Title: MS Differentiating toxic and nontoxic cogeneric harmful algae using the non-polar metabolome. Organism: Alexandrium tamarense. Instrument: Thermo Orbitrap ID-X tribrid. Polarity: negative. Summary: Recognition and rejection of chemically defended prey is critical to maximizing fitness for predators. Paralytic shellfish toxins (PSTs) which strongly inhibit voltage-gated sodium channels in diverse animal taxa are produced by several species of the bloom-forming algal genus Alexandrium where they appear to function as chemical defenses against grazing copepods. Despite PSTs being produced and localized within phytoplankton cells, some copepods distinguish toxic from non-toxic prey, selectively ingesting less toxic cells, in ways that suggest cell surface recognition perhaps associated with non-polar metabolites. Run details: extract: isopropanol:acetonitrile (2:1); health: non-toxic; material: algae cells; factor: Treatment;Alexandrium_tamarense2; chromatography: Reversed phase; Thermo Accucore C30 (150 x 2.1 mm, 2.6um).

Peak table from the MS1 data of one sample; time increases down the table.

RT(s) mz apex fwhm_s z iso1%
127 477.359 1.9e5 3 - -
127 670.425 1.7e5 3 - -
127 597.400 1.0e6 25 - -
127 391.252 8.8e5 4 - -
127 655.442 8.4e5 9 - -
127 596.425 7.3e5 14 - -
127 399.348 7.0e5 8 1 29
127 159.975 6.9e5 8 - -
127 685.215 5.6e5 3 - -
127 568.393 5.2e5 15 - -
127 713.484 5.2e5 15 - -
127 538.384 5.2e5 9 - -
127 400.315 5.2e5 6 - -
127 735.409 4.8e5 4 - -
127 657.458 4.7e5 21 - -
127 693.458 4.5e5 21 - -
127 489.278 4.3e5 3 - -
127 987.515 4.0e5 5 - -
127 353.215 4.0e5 4 - -
127 543.428 3.9e5 15 - -
127 713.448 3.9e5 7 - -
127 651.411 3.5e5 25 - -
127 559.377 3.1e5 3 - -
127 751.464 2.9e5 10 - -
127 547.378 2.2e5 2 - -
128 611.416 1.3e6 14 1 50
128 854.543 1.2e6 4 1 60
128 669.458 9.3e5 15 1 39
128 695.474 8.7e5 20 1 56
128 535.402 8.4e5 16 - -
128 812.941 7.8e5 7 - -
128 623.416 7.2e5 23 1 50
128 585.437 6.0e5 18 1 51
128 711.469 5.9e5 13 - -
128 557.405 5.8e5 15 1 41
128 662.346 5.1e5 3 - -
128 570.409 5.1e5 14 - -
128 859.452 4.3e5 7 1 51
128 514.384 4.3e5 14 - -
128 739.464 3.9e5 10 - -
128 768.498 2.9e5 8 - -
128 837.537 2.7e5 7 - -
128 619.421 2.4e5 10 - -
128 579.426 1.3e6 15 - -
128 599.416 9.6e5 13 1 47
128 665.463 9.5e5 17 1 47
128 641.427 8.1e5 8 - -
128 667.443 7.7e5 17 1 55
128 448.279 7.6e5 6 - -
128 681.458 7.4e5 11 1 60
128 707.474 5.6e5 7 - -
128 579.390 5.3e5 24 1 46
128 729.404 4.3e5 7 - -
128 679.442 3.8e5 18 - -
128 680.482 3.8e5 25 - -
128 565.374 3.7e5 35 - -
128 549.381 3.7e5 13 - -
128 635.416 3.7e5 13 - -
128 577.411 3.7e5 15 - -
128 649.432 3.5e5 9 - -
128 881.563 2.8e5 6 - -
128 610.404 2.7e5 24 - -
129 567.390 1.3e6 15 - -
129 810.537 1.2e6 3 - -
129 421.332 1.2e6 4 - -
129 625.432 1.2e6 17 1 49
129 833.437 1.1e6 3 - -
129 637.432 1.0e6 11 1 43
129 684.433 8.7e5 4 - -
129 507.370 8.6e5 13 - -
129 725.485 8.4e5 8 1 39
129 753.409 7.7e5 3 - -
129 621.437 7.6e5 12 1 37
129 683.474 7.4e5 9 - -
129 423.291 7.3e5 8 - -
129 521.386 6.7e5 18 - -
129 593.405 6.5e5 17 - -
129 703.388 5.2e5 4 - -
129 723.469 5.2e5 10 - -
129 523.305 4.9e5 3 - -
129 781.511 4.5e5 10 - -
129 727.500 4.5e5 23 - -
129 671.438 4.3e5 8 - -
129 709.453 4.1e5 14 - -
129 685.453 3.9e5 18 - -
129 605.442 3.7e5 16 - -
129 524.369 3.7e5 15 - -
129 656.446 3.6e5 13 - -
129 699.469 3.6e5 21 - -
129 591.426 3.5e5 15 - -
129 823.522 3.4e5 9 - -
129 783.490 3.4e5 10 - -
129 628.414 3.3e5 4 - -
129 779.495 3.2e5 8 - -
129 529.412 3.1e5 14 - -
129 657.422 3.1e5 25 - -
129 691.479 3.1e5 12 - -
129 643.442 3.0e5 14 - -
129 615.411 2.8e5 24 - -
129 571.457 2.8e5 5 - -
129 600.456 2.7e5 6 - -
129 393.301 2.0e5 3 - -
129 513.381 1.3e6 13 - -
129 353.306 1.3e6 4 1 24
129 537.381 1.3e6 24 - -
129 613.432 1.1e6 14 - -
129 697.490 1.1e6 4 - -
129 590.346 9.9e5 3 - -
129 651.448 9.2e5 20 1 46
129 709.490 9.2e5 9 1 53
129 607.421 8.7e5 6 1 28
129 627.447 8.2e5 11 1 38
129 653.427 7.4e5 25 1 47
129 519.301 7.0e5 3 - -
129 720.352 6.6e5 3 - -
129 639.388 6.4e5 2 - -
129 571.421 6.0e5 8 - -
129 739.500 6.0e5 19 1 61
129 765.516 5.9e5 6 - -
129 783.526 5.9e5 5 - -
129 639.411 5.9e5 24 - -
129 753.516 5.9e5 9 1 45
129 697.453 5.8e5 16 - -
129 854.491 5.7e5 3 - -
129 556.393 5.0e5 24 - -
129 741.516 4.8e5 6 - -
129 741.480 4.7e5 12 - -
129 795.527 4.5e5 13 - -
129 677.463 4.3e5 7 - -
129 797.542 4.2e5 12 - -
129 755.495 4.2e5 9 1 51
129 723.417 4.1e5 3 - -
129 598.404 4.1e5 18 - -
129 753.479 4.0e5 15 - -
129 863.447 3.8e5 3 - -
129 501.267 3.8e5 3 - -
129 712.472 3.7e5 10 - -
129 663.448 3.7e5 9 - -
129 629.427 3.7e5 12 - -
129 385.332 3.6e5 7 - -
129 839.553 3.3e5 20 - -
129 465.323 3.3e5 3 - -
129 765.479 3.3e5 10 - -
129 821.543 2.8e5 9 - -
129 763.500 2.8e5 5 - -
129 807.527 2.8e5 3 - -
129 685.489 2.7e5 14 - -
129 705.495 2.5e5 4 - -
129 797.506 2.5e5 12 - -
129 694.462 2.5e5 9 - -
130 861.467 1.3e6 3 1 41
130 499.401 1.2e6 13 - -
130 755.420 1.0e6 3 1 49
130 681.296 8.8e5 3 - -
130 705.404 5.9e5 4 - -
130 737.485 4.9e5 9 - -
130 671.474 4.9e5 10 - -
130 769.511 4.6e5 9 - -
130 751.500 4.3e5 18 1 58
130 767.495 3.9e5 13 - -
130 788.496 3.4e5 2 - -
130 471.406 3.0e5 7 - -
130 395.263 1.1e6 4 - -
130 759.445 3.3e5 4 - -
130 491.375 3.1e5 12 - -
130 505.354 2.4e5 2 - -
131 537.329 1.0e6 6 1 34
131 879.478 9.2e5 4 - -
131 355.321 9.0e5 4 - -
131 989.512 8.3e5 4 1 55
131 439.274 3.8e5 3 - -
132 539.233 7.9e5 3 - -
132 503.315 7.7e5 5 - -
132 755.426 6.9e5 3 1 39
132 1261.381 5.0e5 3 1 77
132 500.405 3.9e5 14 - -
132 961.517 2.6e5 3 - -
132 909.409 5.2e5 3 1 83
132 369.207 3.6e5 3 - -
133 725.377 6.8e5 4 2 107
133 533.317 5.9e5 3 - -
133 401.143 4.3e5 3 - -
133 487.320 4.3e5 6 - -
133 847.452 3.8e5 3 - -
133 1726.068 3.6e5 3 - -
133 505.313 3.1e5 2 - -
133 991.528 1.4e6 9 1 73
133 172.832 6.3e5 5 - -
133 767.426 6.0e5 3 - -
133 301.217 5.8e5 3 - -
133 174.829 5.7e5 3 - -
133 703.338 4.6e5 3 - -
133 344.080 4.4e5 3 - -
133 393.301 2.2e5 2 - -
133 605.336 1.6e5 3 - -
134 172.830 1.3e6 4 - -
134 881.449 8.5e5 4 1 70
134 339.232 8.3e5 3 - -
134 1710.109 4.4e5 2 - -
134 427.380 3.9e5 8 - -
134 489.278 3.8e5 3 - -
134 174.827 3.5e5 3 - -
134 708.887 8.2e5 3 - -
134 365.236 8.1e5 3 - -
134 816.512 7.2e5 4 - -
134 853.478 6.2e5 3 - -
134 711.231 6.2e5 3 - -
134 1756.114 4.5e5 3 1 114
134 1432.811 3.9e5 2 - -
134 839.441 3.0e5 3 - -
135 781.436 7.5e5 3 - -
135 699.195 7.2e5 3 - -
135 782.439 6.3e5 3 - -
135 657.404 4.3e5 3 - -
135 797.472 3.8e5 4 - -
135 685.398 3.5e5 5 - -
135 843.454 1.3e6 5 1 64
135 277.218 5.2e5 4 - -
135 825.444 4.5e5 5 - -
135 883.578 4.3e5 4 - -
135 426.367 4.2e5 13 - -
135 567.299 3.4e5 6 - -
135 641.406 3.4e5 2 - -
136 720.490 1.1e6 3 - -
136 420.289 7.2e5 4 - -
136 598.440 7.1e5 19 - -
136 723.417 5.6e5 3 - -
136 882.574 4.3e5 3 - -
136 809.542 3.6e5 25 - -
136 435.348 2.9e5 5 - -
136 754.519 2.5e5 3 - -
136 627.357 2.3e5 4 - -
136 667.409 1.2e6 4 2 80
136 343.285 1.0e6 6 - -
136 547.332 6.6e5 3 - -
136 625.341 3.9e5 6 - -
136 527.424 3.5e5 6 - -
136 685.490 3.3e5 6 - -
136 367.322 3.3e5 5 - -
136 325.275 3.3e5 13 - -
136 837.468 3.1e5 3 - -
136 401.291 2.7e5 4 - -
136 525.454 2.6e5 6 - -
137 384.312 4.6e5 2 - -
137 544.296 3.9e5 3 - -
137 1335.827 3.8e5 2 1 124
137 505.391 3.7e5 6 - -
137 501.336 2.5e5 4 - -
137 600.456 2.3e5 3 - -
138 829.475 1.3e6 8 1 57
138 827.459 1.2e6 7 1 63
138 629.322 9.7e5 4 - -
138 471.333 3.1e5 7 - -
138 766.556 2.8e5 5 - -
138 641.463 1.1e6 7 - -
138 540.436 1.0e6 6 - -
138 503.352 4.6e5 9 - -
138 231.932 4.5e5 11 - -
138 698.493 4.3e5 15 - -
138 691.479 4.1e5 3 - -
138 699.505 3.9e5 16 - -
138 777.552 3.7e5 11 - -
138 684.477 3.3e5 20 - -
138 663.448 3.0e5 3 - -
138 415.307 2.1e5 3 - -
139 655.338 1.3e6 3 - -
139 568.429 1.2e6 13 - -
139 655.479 1.1e6 16 - -
139 1017.543 9.0e5 4 1 58
139 693.495 8.4e5 14 - -
139 549.417 7.4e5 10 - -
139 593.346 6.7e5 3 - -
139 524.360 4.6e5 6 - -
139 837.574 4.3e5 14 - -
139 761.461 4.1e5 3 - -
139 655.388 4.1e5 13 - -
139 447.297 3.9e5 3 - -
139 643.479 3.3e5 5 - -
139 536.405 3.1e5 4 - -
139 399.348 3.0e5 6 - -
139 409.263 3.0e5 3 - -
139 482.430 3.0e5 5 - -
139 636.456 2.8e5 8 - -
139 796.566 2.5e5 5 - -
139 861.468 1.3e6 4 1 50
139 656.333 9.6e5 3 - -
139 643.421 7.4e5 4 1 53
139 887.484 7.0e5 5 1 39
139 599.452 6.8e5 9 - -
139 912.935 6.5e5 9 - -
139 425.306 6.5e5 3 - -
139 962.932 6.1e5 3 - -
139 825.574 4.9e5 12 - -
139 811.558 4.6e5 13 - -
139 867.584 3.9e5 8 - -
139 811.595 3.4e5 4 - -
139 851.589 3.3e5 9 - -
139 989.549 3.1e5 3 - -
139 897.445 2.9e5 5 - -
139 719.510 2.9e5 8 - -
139 751.443 2.8e5 8 - -
139 669.531 2.8e5 4 - -
139 865.605 2.3e5 4 - -
140 757.435 9.9e5 6 1 45
140 877.499 7.5e5 4 - -
140 619.361 4.1e5 2 - -
140 797.542 3.5e5 4 - -
140 882.537 3.2e5 2 - -
140 1025.488 3.0e5 7 - -
140 170.833 9.3e5 4 - -
140 866.483 7.2e5 3 - -
140 168.836 7.1e5 3 - -
140 777.446 3.6e5 3 - -
140 890.564 3.1e5 6 - -
141 715.404 1.2e6 3 2 87
141 441.395 6.3e5 9 - -
141 383.353 6.7e5 7 - -
141 539.306 4.6e5 3 - -
141 429.286 4.2e5 4 - -
142 894.541 7.8e5 10 - -
143 349.241 9.5e5 4 - -
143 871.486 8.3e5 8 1 54
143 489.372 6.8e5 2 - -
143 377.268 5.2e5 6 - -
143 777.642 4.2e5 2 - -
143 421.275 3.7e5 2 - -
143 327.290 7.6e5 4 - -
143 598.328 6.3e5 4 - -
143 823.594 5.3e5 7 - -
143 687.393 5.2e5 6 - -
143 755.532 4.4e5 8 - -
144 521.422 1.4e6 12 1 41
144 375.275 1.2e6 5 - -
144 621.473 1.2e6 8 1 55
144 759.451 1.1e6 3 - -
144 737.521 1.1e6 6 1 51
144 711.505 1.0e6 14 1 47
144 643.338 9.6e5 2 - -
144 725.521 9.4e5 10 1 46
144 463.380 9.1e5 6 - -
144 787.477 8.7e5 4 - -
144 969.504 7.3e5 4 1 64
144 765.446 7.1e5 3 - -
144 925.605 6.9e5 2 1 74
144 735.542 6.4e5 6 - -
144 649.468 6.3e5 12 - -
144 625.362 5.5e5 3 - -
144 869.473 5.1e5 3 - -
144 907.510 4.9e5 9 - -
144 321.207 4.6e5 3 - -
144 656.482 4.4e5 13 - -
144 763.537 4.4e5 12 - -
144 694.498 4.3e5 22 - -
144 727.537 3.7e5 16 - -
144 805.488 1.3e6 3 1 51
144 297.244 1.1e6 3 - -
144 709.526 1.0e6 11 1 47
144 457.317 9.9e5 4 - -
144 724.459 9.5e5 3 - -
144 353.306 9.0e5 3 - -
144 723.505 8.8e5 7 1 44
144 921.525 8.0e5 4 1 57
144 455.302 7.3e5 2 - -
144 721.526 7.1e5 8 - -
144 635.453 6.9e5 22 - -
144 470.357 6.7e5 6 - -
144 767.568 6.6e5 6 - -
144 580.430 6.3e5 7 - -
144 837.610 5.8e5 7 - -
144 533.422 5.8e5 6 - -
144 809.579 5.5e5 7 1 68
144 795.599 5.3e5 6 - -
144 883.447 5.2e5 2 - -
144 430.195 5.1e5 5 - -
144 779.532 5.0e5 6 - -
144 807.563 4.9e5 7 - -
144 724.545 4.6e5 19 - -
144 823.558 4.5e5 6 - -
144 835.594 4.4e5 6 - -
144 735.505 4.3e5 15 - -
144 513.453 4.0e5 6 - -
144 637.432 3.9e5 4 - -
144 456.342 3.5e5 3 - -
144 705.495 3.5e5 13 - -
144 791.568 3.4e5 12 - -
144 733.526 3.0e5 7 - -
144 642.503 3.0e5 18 - -
145 679.515 1.3e6 7 1 61
145 635.489 1.1e6 6 - -
145 679.479 1.0e6 6 - -
145 649.505 1.0e6 6 - -
145 753.552 9.4e5 10 - -
145 639.520 9.1e5 6 - -
145 669.494 9.1e5 13 1 51
145 697.526 9.0e5 8 1 41
145 399.312 8.9e5 4 - -
145 683.510 8.8e5 12 1 53
145 751.536 8.7e5 7 1 50
145 663.484 8.7e5 11 1 48
145 669.354 8.5e5 3 - -
